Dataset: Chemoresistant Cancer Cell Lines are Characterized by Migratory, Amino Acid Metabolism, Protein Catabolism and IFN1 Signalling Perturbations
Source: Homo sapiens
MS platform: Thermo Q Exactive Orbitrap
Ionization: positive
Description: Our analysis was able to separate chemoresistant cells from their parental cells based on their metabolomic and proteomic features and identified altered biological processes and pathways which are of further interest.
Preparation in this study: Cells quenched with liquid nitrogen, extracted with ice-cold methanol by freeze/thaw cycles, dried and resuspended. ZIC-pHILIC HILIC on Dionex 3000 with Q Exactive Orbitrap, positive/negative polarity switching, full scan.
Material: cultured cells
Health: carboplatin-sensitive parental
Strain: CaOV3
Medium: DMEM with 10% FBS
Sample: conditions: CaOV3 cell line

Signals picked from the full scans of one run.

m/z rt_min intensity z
314.7874 16.98 1.2e7 -
338.8320 17.01 9.5e6 -
438.7885 17.01 8.4e6 -
232.8418 17.03 1.1e7 -
476.7445 17.03 7.2e6 1
178.8735 17.07 2.5e7 -
376.7879 17.07 1.2e7 -
638.7008 17.07 8.1e6 -
94.9298 17.13 4.0e7 -
343.0537 17.22 8.8e7 1
305.0979 17.22 7.6e7 1
381.0096 17.22 9.5e6 1
148.0605 17.22 7.5e6 1
651.1151 17.38 1.1e7 -
613.1589 17.41 3.8e7 1
307.0833 17.42 4.1e7 2
250.0510 17.42 2.8e7 -
194.1025 17.71 3.0e7 1
176.0919 17.73 9.0e6 -
230.9903 18.76 1.9e7 1
184.0735 18.78 1.4e7 1
308.0911 18.78 1.2e7 -
679.5111 18.78 9.7e6 -
453.3438 18.79 3.8e7 1
210.0610 18.79 7.8e6 1
144.9823 18.84 1.8e8 -
146.9805 18.84 8.3e7 1
235.9131 18.90 4.1e7 -
103.9555 18.90 9.4e6 -
145.9855 18.90 8.2e6 -
237.9112 18.91 9.4e6 -
156.0769 19.01 1.8e7 1
250.0510 19.02 1.5e7 1
233.9149 19.11 4.5e7 -
227.1755 19.14 3.6e7 -
324.8456 19.14 1.1e7 -
205.1549 19.14 8.5e6 -
322.8473 19.14 8.3e6 -
470.3704 19.14 7.8e6 1
340.2595 19.46 6.8e7 2
373.2333 19.46 1.0e7 -
341.2625 19.62 7.3e6 -
598.0685 19.69 7.8e6 1
118.0865 20.12 9.1e6 -
309.1657 20.12 8.0e6 1
360.0327 20.16 1.9e7 1
308.0911 20.16 1.7e7 1
212.0953 20.17 9.4e7 1
367.1346 20.19 1.1e7 1
666.1318 20.20 1.2e7 -
322.0767 20.22 3.6e8 1
660.1730 20.22 1.7e7 1
339.1035 20.22 8.0e6 1
304.0663 20.23 1.3e7 1
665.1285 20.25 4.5e7 -
344.0586 20.28 3.7e7 -
175.1443 20.31 3.7e7 1
203.1504 20.49 9.4e7 1
265.1118 20.59 8.0e6 -
189.1599 20.66 6.8e7 1
246.1813 21.04 5.1e7 1
115.0868 21.08 7.2e6 1
133.0973 21.10 5.7e7 1
116.0708 21.10 2.8e7 1
161.1286 21.29 2.0e7 1
251.1602 21.36 2.2e7 -
343.1447 21.67 1.9e7 2
147.1129 21.73 6.3e8 1
130.0864 21.73 1.3e8 1
293.2183 21.73 1.7e7 1
169.0949 21.73 7.8e6 1
191.1028 21.75 1.5e7 1
129.1024 21.75 7.1e6 -
219.1088 22.90 1.1e7 -
176.1159 22.94 7.1e6 -
175.1191 22.95 6.2e8 1
189.1348 23.37 9.1e6 1
233.9149 27.02 3.1e7 1
130.9667 27.02 1.5e7 1
212.0951 27.05 1.3e8 1
308.0911 27.05 3.0e7 1
276.1958 27.16 8.3e6 -
288.2533 27.16 8.0e6 1
453.3438 27.46 5.2e8 1
227.1755 27.46 2.6e8 1
470.3703 27.46 1.9e8 1
696.5378 27.51 5.6e7 -
679.5110 27.57 2.1e8 1
453.8453 27.57 1.0e7 1
697.5409 27.60 2.4e7 1
701.4930 27.60 7.9e6 1
340.2594 27.80 2.6e8 2
145.0013 28.76 7.2e6 -
146.9854 28.85 7.6e6 -
144.9701 28.91 8.2e6 -
144.9872 28.92 2.3e7 -
121.9664 28.94 1.5e7 -
244.8786 28.94 7.1e6 -
144.9823 28.96 1.4e9 1
103.9555 28.96 7.2e7 1
145.9792 28.96 1.1e7 -
144.9939 29.05 1.4e7 -
144.9634 29.14 1.1e7 -
144.9976 29.34 8.3e6 -
103.9555 29.82 4.5e7 -
